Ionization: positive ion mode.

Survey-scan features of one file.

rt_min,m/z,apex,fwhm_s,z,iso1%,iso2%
16.03,103.962,2.6e1,7,-,-,-
16.03,535.513,2.4e1,8,-,-,-
16.04,623.626,3.9e1,10,-,-,-
16.04,612.643,1.9e1,4,-,-,-
16.04,415.306,1.6e1,3,-,-,-
16.04,691.501,1.5e1,6,-,-,-
16.04,273.172,1.3e1,5,-,-,-
16.05,595.600,3.9e1,4,-,-,-
16.05,614.565,3.7e1,7,-,-,-
16.05,674.670,3.0e1,5,-,-,-
16.05,528.558,1.4e1,4,-,-,-
16.06,650.658,4.7e1,4,-,-,-
16.06,602.571,4.5e1,4,-,-,-
16.06,649.643,3.6e1,8,-,-,-
16.06,170.098,1.7e1,4,-,-,-
16.06,250.177,1.4e1,3,-,-,-
16.06,141.959,1.3e1,7,-,-,-
16.06,105.960,1.1e1,5,-,-,-
16.07,632.617,4.9e1,7,-,-,-
16.07,536.528,4.6e1,5,-,-,-
16.07,548.520,4.4e1,4,-,-,-
16.07,688.683,3.1e1,11,-,-,-
16.07,542.567,2.3e1,12,-,-,-
16.07,927.265,2.1e1,6,-,-,-
16.07,709.506,9.7e0,4,-,-,-
16.07,635.623,3.4e1,11,-,-,-
16.07,556.594,2.7e1,7,-,-,-
16.07,629.589,2.5e1,13,-,-,-
16.07,714.701,1.7e1,4,-,-,-
16.07,687.661,1.5e1,5,-,-,-
16.07,506.465,1.4e1,3,-,-,-
16.08,642.601,4.1e1,10,-,-,-
16.08,583.605,2.7e1,7,-,-,-
16.08,571.602,1.4e1,6,-,-,-
16.08,499.497,1.3e1,4,-,-,-
16.08,513.532,1.2e1,8,-,-,-
16.08,149.026,1.1e1,5,-,-,-
16.09,591.564,3.7e1,8,-,-,-
16.09,549.523,3.2e1,17,-,-,-
16.09,645.640,2.0e1,4,-,-,-
16.09,469.358,1.1e1,2,-,-,-
16.09,795.564,9.1e0,6,-,-,-
16.10,674.659,3.2e1,5,-,-,-
16.10,494.473,1.9e1,6,-,-,-
16.10,728.704,1.6e1,10,-,-,-
16.10,571.487,1.6e1,3,-,-,-
16.10,653.690,1.3e1,5,-,-,-
16.11,589.541,3.5e1,3,-,-,-
16.11,145.961,2.4e1,8,-,-,-
16.11,506.480,2.0e1,2,-,-,-
16.11,284.298,1.7e1,7,-,-,-
16.11,124.090,1.2e1,3,-,-,-
16.12,621.620,4.1e1,6,-,-,-
16.12,575.530,3.4e1,11,-,-,-
16.12,243.891,3.0e1,7,-,-,-
16.12,726.676,1.9e1,6,-,-,-
16.12,639.558,1.9e1,3,-,-,-
16.12,341.278,1.7e1,4,-,-,-
16.12,709.663,1.7e1,5,-,-,-
16.12,523.512,1.6e1,7,-,-,-
16.13,536.517,4.9e1,4,-,-,-
16.13,676.660,4.1e1,4,-,-,-
16.13,658.627,4.1e1,13,-,-,-
16.13,496.496,2.6e1,6,-,-,-
16.13,223.995,2.5e1,9,-,-,-
16.13,528.430,1.8e1,10,-,-,-
16.13,504.451,1.6e1,12,-,-,-
16.13,527.557,1.2e1,4,-,-,-
16.13,140.966,9.8e0,9,-,-,-
16.13,512.521,3.4e1,18,-,-,-
16.13,637.644,3.1e1,16,-,-,-
16.13,551.531,3.1e1,4,-,-,-
16.13,712.662,2.7e1,8,-,-,-
16.13,484.487,2.1e1,5,-,-,-
16.13,217.110,1.8e1,6,-,-,-
16.13,427.319,1.5e1,4,-,-,-
16.13,715.204,1.5e1,6,-,-,-
16.14,610.628,4.7e1,5,-,-,-
16.14,644.609,4.2e1,5,-,-,-
16.14,560.510,3.7e1,8,-,-,-
16.14,623.639,3.7e1,4,-,-,-
16.14,537.523,3.5e1,14,-,-,-
16.14,565.562,2.9e1,4,-,-,-
16.14,640.584,2.3e1,3,-,-,-
16.14,570.484,1.6e1,5,-,-,-
16.14,727.669,1.4e1,5,-,-,-
16.14,101.511,1.3e1,4,-,-,-
16.15,526.530,3.5e1,12,-,-,-
16.15,182.969,3.0e1,5,-,-,-
16.15,547.505,2.5e1,4,-,-,-
16.15,651.666,2.4e1,6,-,-,-
16.15,556.584,2.4e1,8,-,-,-
16.15,684.641,2.4e1,4,-,-,-
16.15,141.002,2.3e1,3,-,-,-
16.15,385.301,2.2e1,4,-,-,-
16.15,498.508,2.2e1,4,-,-,-
16.15,673.635,2.0e1,3,-,-,-
16.15,142.993,1.4e1,9,-,-,-
16.15,583.496,1.0e1,3,-,-,-
16.16,638.657,3.6e1,4,-,-,-
16.16,629.569,3.3e1,10,-,-,-
16.16,401.288,3.2e1,8,-,-,-
16.16,327.258,1.3e1,4,-,-,-
16.16,577.383,1.2e1,6,-,-,-
16.16,410.353,1.1e1,4,-,-,-
16.17,690.692,3.5e1,11,-,-,-
16.17,553.558,3.2e1,5,-,-,-
16.17,698.668,2.2e1,6,-,-,-
16.18,636.641,5.0e1,6,-,-,-
16.18,600.558,2.8e1,4,-,-,-
16.18,670.630,2.6e1,7,-,-,-
16.18,561.514,2.6e1,4,-,-,-
16.18,597.614,2.2e1,4,-,-,-
16.18,384.345,1.9e1,5,-,-,-
16.18,551.541,3.3e1,8,-,-,-
16.18,614.559,3.3e1,5,-,-,-
16.18,679.679,3.0e1,6,-,-,-
16.18,525.517,3.0e1,12,-,-,-
16.18,319.304,2.9e1,4,-,-,-
16.18,686.650,2.5e1,9,-,-,-
16.18,339.346,2.3e1,18,-,-,-
16.18,518.471,1.6e1,5,-,-,-
16.18,544.490,1.6e1,4,-,-,-
16.19,560.523,2.9e1,6,-,-,-
16.19,675.651,2.5e1,5,-,-,-
16.19,250.183,2.4e1,5,-,-,-
16.19,546.507,2.2e1,7,-,-,-
16.20,650.653,4.6e1,9,-,-,-
16.20,575.539,3.0e1,7,-,-,-
16.20,716.715,2.3e1,3,-,-,-
16.20,507.460,1.8e1,4,-,-,-
16.21,562.542,4.6e1,7,-,-,-
16.21,672.648,3.1e1,2,-,-,-
16.21,313.247,3.0e1,5,-,-,-
16.21,537.520,3.0e1,10,-,-,-
16.21,583.608,2.6e1,3,-,-,-
16.21,631.592,2.4e1,2,-,-,-
16.21,136.025,1.8e1,3,-,-,-
16.22,588.560,3.5e1,6,-,-,-
16.22,567.563,3.5e1,9,-,-,-
16.22,674.659,3.3e1,5,-,-,-
16.22,510.505,3.2e1,8,-,-,-
16.22,656.607,2.7e1,3,-,-,-
16.22,541.559,2.3e1,4,-,-,-
16.22,113.017,1.9e1,6,-,-,-
16.22,470.470,1.6e1,3,-,-,-
16.22,760.758,1.4e1,4,-,-,-
16.23,676.675,4.3e1,2,-,-,-
16.23,595.603,4.0e1,4,-,-,-
16.23,443.335,2.0e1,5,-,-,-
16.23,484.402,1.4e1,5,-,-,-
16.24,616.585,4.8e1,10,-,-,-
16.24,605.587,4.6e1,7,-,-,-
16.24,619.597,4.3e1,12,-,-,-
16.24,664.673,4.0e1,8,-,-,-
16.24,649.638,3.1e1,7,-,-,-
16.24,357.263,3.0e1,11,-,-,-
16.24,523.501,2.3e1,11,-,-,-
16.24,500.514,2.2e1,5,-,-,-
16.24,105.959,1.3e1,6,-,-,-
16.24,577.549,4.1e1,13,-,-,-
16.24,494.467,2.3e1,13,-,-,-
16.24,339.356,2.1e1,4,-,-,-
16.24,521.479,2.0e1,5,-,-,-
16.24,559.492,1.7e1,4,-,-,-
16.24,393.306,1.3e1,4,-,-,-
16.24,490.427,1.1e1,5,-,-,-
16.24,129.991,9.1e0,5,-,-,-
16.25,524.520,4.8e1,13,-,-,-
16.25,146.984,3.9e1,5,-,-,-
16.25,561.522,3.3e1,7,-,-,-
16.25,145.957,2.6e1,9,-,-,-
16.25,506.467,1.3e1,6,-,-,-
16.26,660.638,4.5e1,17,-,-,-
16.26,649.133,2.7e1,3,-,-,-
16.26,556.588,2.5e1,6,-,-,-
16.26,371.111,2.1e1,3,-,-,-
16.26,526.425,2.1e1,5,-,-,-
16.26,598.629,2.1e1,6,-,-,-
16.26,763.528,2.0e1,3,-,-,-
16.26,454.391,1.6e1,4,-,-,-
16.26,415.305,1.5e1,4,-,-,-
16.26,485.378,1.5e1,3,-,-,-
16.26,724.703,1.3e1,6,-,-,-
16.27,609.616,4.6e1,7,-,-,-
16.27,602.563,4.3e1,4,-,-,-
16.27,688.683,3.1e1,6,-,-,-
16.28,616.573,4.3e1,2,-,-,-
16.28,647.606,3.8e1,3,-,-,-
16.28,639.655,2.8e1,6,-,-,-
16.28,665.671,2.2e1,5,-,-,-
16.28,434.330,2.0e1,4,-,-,-
16.28,511.506,1.5e1,5,-,-,-
16.29,614.557,3.2e1,4,-,-,-
16.29,522.497,3.0e1,4,-,-,-
16.29,575.542,2.5e1,3,-,-,-
16.29,217.109,1.8e1,4,-,-,-
16.29,518.470,1.5e1,7,-,-,-
16.29,678.671,3.9e1,10,-,-,-
16.29,574.533,3.9e1,9,-,-,-
16.29,617.583,3.7e1,23,-,-,-
16.29,401.290,3.1e1,5,-,-,-
16.29,141.000,2.8e1,4,-,-,-
16.29,103.959,2.4e1,14,-,-,-
16.29,718.719,2.3e1,6,-,-,-
16.29,557.484,2.2e1,6,-,-,-
16.29,659.634,2.1e1,3,-,-,-
16.29,473.356,1.9e1,5,-,-,-
16.29,660.492,1.4e1,4,-,-,-
16.30,565.555,4.2e1,9,-,-,-
16.30,588.549,3.9e1,7,-,-,-
16.30,661.649,2.9e1,4,-,-,-
16.30,583.602,2.2e1,3,-,-,-
16.30,171.154,1.1e1,4,-,-,-
16.31,605.576,4.3e1,5,-,-,-
16.31,651.654,3.7e1,5,-,-,-
16.31,645.603,2.8e1,4,-,-,-
16.31,589.546,2.5e1,3,-,-,-
16.31,732.745,2.4e1,5,-,-,-
16.31,570.484,2.4e1,4,-,-,-
16.31,217.107,2.3e1,2,-,-,-
16.31,182.971,2.3e1,8,-,-,-
16.32,676.676,4.6e1,5,-,-,-
16.32,593.586,4.4e1,5,-,-,-
16.32,630.593,4.0e1,5,-,-,-
16.32,633.616,3.8e1,13,-,-,-
16.32,702.695,2.5e1,3,-,-,-
16.32,715.206,2.1e1,8,-,-,-
16.32,498.504,2.0e1,8,-,-,-
16.32,482.413,1.9e1,4,-,-,-
16.32,671.605,1.8e1,5,-,-,-
16.32,763.522,1.6e1,8,-,-,-
16.32,250.180,1.4e1,6,-,-,-
16.32,124.092,1.3e1,8,-,-,-
16.32,464.421,9.1e0,5,-,-,-
16.33,607.601,3.9e1,6,-,-,-
16.33,635.625,3.6e1,8,-,-,-
16.33,399.313,3.0e1,7,-,-,-
16.33,533.488,1.6e1,7,-,-,-
16.34,541.562,1.6e1,6,-,-,-
16.35,581.578,4.2e1,8,-,-,-
16.35,510.501,3.5e1,10,-,-,-
16.35,560.516,2.6e1,5,-,-,-
16.35,480.442,2.3e1,7,-,-,-
16.35,170.098,1.2e1,4,-,-,-
16.35,616.581,3.8e1,4,-,-,-
16.35,526.537,3.0e1,6,-,-,-
16.35,407.332,1.9e1,7,-,-,-
16.35,558.519,1.8e1,8,-,-,-
16.35,557.587,1.0e1,3,-,-,-
16.36,623.628,4.1e1,10,-,-,-
16.36,562.527,3.9e1,4,-,-,-
16.36,553.559,3.4e1,6,-,-,-
16.36,357.269,3.3e1,5,-,-,-
16.36,563.539,3.2e1,7,-,-,-
16.36,313.242,3.1e1,8,-,-,-
16.36,684.646,2.9e1,7,-,-,-
16.36,517.446,2.0e1,5,-,-,-
16.36,713.646,1.6e1,5,-,-,-
16.37,574.537,3.4e1,9,-,-,-
16.37,547.492,2.8e1,5,-,-,-
16.37,507.466,1.9e1,6,-,-,-
16.37,495.473,1.6e1,7,-,-,-
16.37,492.455,1.6e1,10,-,-,-
16.37,145.961,1.4e1,16,-,-,-
16.37,261.136,1.0e1,8,-,-,-
16.38,624.649,4.5e1,7,-,-,-
16.38,413.273,3.1e1,5,-,-,-
16.38,615.556,3.1e1,5,-,-,-
16.38,657.623,1.7e1,5,-,-,-
16.38,149.026,1.3e1,6,-,-,-
16.39,621.613,4.8e1,31,-,-,-
16.39,182.193,4.3e1,8,-,-,-
16.39,661.637,4.2e1,7,-,-,-
16.39,649.646,4.0e1,7,-,-,-
16.39,565.545,3.7e1,4,-,-,-
16.39,542.561,2.7e1,10,-,-,-
16.39,570.610,2.0e1,5,-,-,-
16.39,217.113,1.8e1,5,-,-,-
16.39,683.627,1.7e1,5,-,-,-
16.39,529.435,1.6e1,3,-,-,-
16.40,662.666,4.3e1,4,-,-,-
16.40,631.583,3.9e1,7,-,-,-
16.40,644.620,3.8e1,3,-,-,-
16.40,551.542,3.7e1,6,-,-,-
16.40,614.549,3.5e1,3,-,-,-
16.40,565.555,3.2e1,6,-,-,-
16.40,385.293,3.1e1,4,-,-,-
16.40,560.528,2.8e1,3,-,-,-
16.40,528.560,1.5e1,5,-,-,-
16.40,149.936,1.4e1,4,-,-,-
16.40,331.215,1.1e1,5,-,-,-
16.40,595.604,4.3e1,4,-,-,-
16.40,639.667,2.6e1,6,-,-,-
16.40,537.512,2.5e1,4,-,-,-
16.40,339.350,1.7e1,8,-,-,-
16.41,630.593,3.8e1,4,-,-,-
16.41,532.478,2.3e1,5,-,-,-
16.42,576.556,4.8e1,7,-,-,-
16.42,540.551,4.7e1,14,-,-,-
16.42,619.593,4.6e1,15,-,-,-
16.42,586.529,3.3e1,9,-,-,-
16.42,617.575,3.2e1,4,-,-,-
16.42,583.600,2.4e1,6,-,-,-
16.42,730.726,1.9e1,15,-,-,-
16.42,273.172,1.7e1,8,-,-,-
16.42,147.941,1.6e1,5,-,-,-
16.42,124.094,1.3e1,6,-,-,-
16.43,538.539,4.8e1,5,-,-,-
16.43,112.090,2.7e1,15,-,-,-
16.43,643.602,2.5e1,6,-,-,-
16.43,718.718,1.7e1,4,-,-,-
16.43,393.315,1.4e1,4,-,-,-
16.43,415.308,1.3e1,7,-,-,-
16.43,750.693,1.1e1,4,-,-,-
16.44,577.552,3.7e1,12,-,-,-
16.44,522.504,3.0e1,12,-,-,-
16.44,587.531,2.9e1,6,-,-,-
16.44,508.487,2.4e1,11,-,-,-
16.44,560.521,2.4e1,3,-,-,-
16.44,545.476,2.1e1,5,-,-,-
16.44,735.418,2.0e1,3,-,-,-
16.44,457.346,1.7e1,5,-,-,-
16.45,650.657,4.9e1,4,-,-,-
16.45,553.548,3.1e1,5,-,-,-
16.45,788.612,2.4e1,4,-,-,-
16.45,585.500,2.4e1,4,-,-,-
16.45,547.508,1.8e1,3,-,-,-
16.46,609.612,4.3e1,10,-,-,-
16.46,635.616,3.8e1,5,-,-,-
16.46,510.508,3.7e1,7,-,-,-
16.46,536.521,3.6e1,5,-,-,-
16.46,556.577,3.0e1,10,-,-,-
16.46,658.626,3.8e1,4,-,-,-
16.46,525.527,2.6e1,8,-,-,-
16.46,487.363,2.0e1,6,-,-,-
16.46,689.674,1.6e1,5,-,-,-
16.47,548.517,3.6e1,4,-,-,-
16.47,589.552,3.3e1,12,-,-,-
16.47,102.130,2.9e1,26,-,-,-
16.47,569.582,2.2e1,9,-,-,-
16.47,657.586,2.1e1,5,-,-,-
16.47,520.488,1.7e1,3,-,-,-
16.47,505.456,1.2e1,3,-,-,-
16.48,607.600,4.2e1,9,-,-,-
16.48,692.682,3.8e1,5,-,-,-
16.48,623.629,3.5e1,6,-,-,-
16.48,615.563,2.8e1,15,-,-,-
16.48,561.522,2.7e1,10,-,-,-
16.49,638.648,4.9e1,11,-,-,-
16.49,624.637,4.4e1,12,-,-,-
16.49,628.573,3.3e1,7,-,-,-
16.49,563.525,3.1e1,6,-,-,-
16.49,139.993,2.9e1,7,-,-,-
16.49,514.537,2.0e1,5,-,-,-
16.49,136.024,1.8e1,5,-,-,-
16.49,129.992,1.6e1,7,-,-,-
16.49,703.588,1.6e1,5,-,-,-
16.49,513.521,1.5e1,5,-,-,-
16.50,603.566,4.3e1,13,-,-,-
16.50,652.678,4.1e1,13,-,-,-
16.50,567.576,4.1e1,5,-,-,-
16.50,524.522,3.8e1,6,-,-,-
16.50,688.656,3.1e1,7,-,-,-
16.50,705.522,3.0e1,7,-,-,-
16.50,549.514,2.7e1,7,-,-,-
16.51,591.560,4.6e1,9,-,-,-
16.51,551.536,3.0e1,10,-,-,-
16.51,716.699,2.6e1,9,-,-,-
16.51,593.575,4.0e1,6,-,-,-
16.51,512.527,3.2e1,3,-,-,-
16.51,611.198,3.0e1,8,-,-,-
16.51,676.675,2.9e1,4,-,-,-
16.51,639.654,2.2e1,6,-,-,-
16.51,528.552,2.2e1,9,-,-,-
16.51,651.653,2.2e1,7,-,-,-
16.51,140.999,1.8e1,11,-,-,-
16.51,557.497,1.6e1,7,-,-,-
16.51,465.420,1.1e1,6,-,-,-
16.52,637.654,4.3e1,7,-,-,-
16.52,666.682,3.4e1,6,-,-,-
16.52,498.494,2.1e1,4,-,-,-
16.52,484.384,1.9e1,4,-,-,-
16.52,495.473,1.3e1,4,-,-,-
16.52,105.956,1.3e1,8,-,-,-
16.53,406.331,3.9e1,7,-,-,-
16.53,629.573,3.4e1,11,-,-,-
16.53,539.541,3.1e1,4,-,-,-
16.53,589.537,3.0e1,6,-,-,-
16.53,570.601,2.4e1,5,-,-,-
16.53,750.546,1.5e1,5,-,-,-
16.53,407.329,1.5e1,6,-,-,-
16.53,496.414,1.0e1,6,-,-,-
16.54,644.610,4.2e1,8,-,-,-
16.54,546.506,2.9e1,10,-,-,-
16.54,624.209,2.6e1,8,-,-,-
16.54,661.493,2.4e1,3,-,-,-
16.54,533.380,2.3e1,5,-,-,-
16.54,734.705,2.1e1,4,-,-,-
16.54,440.376,1.4e1,4,-,-,-
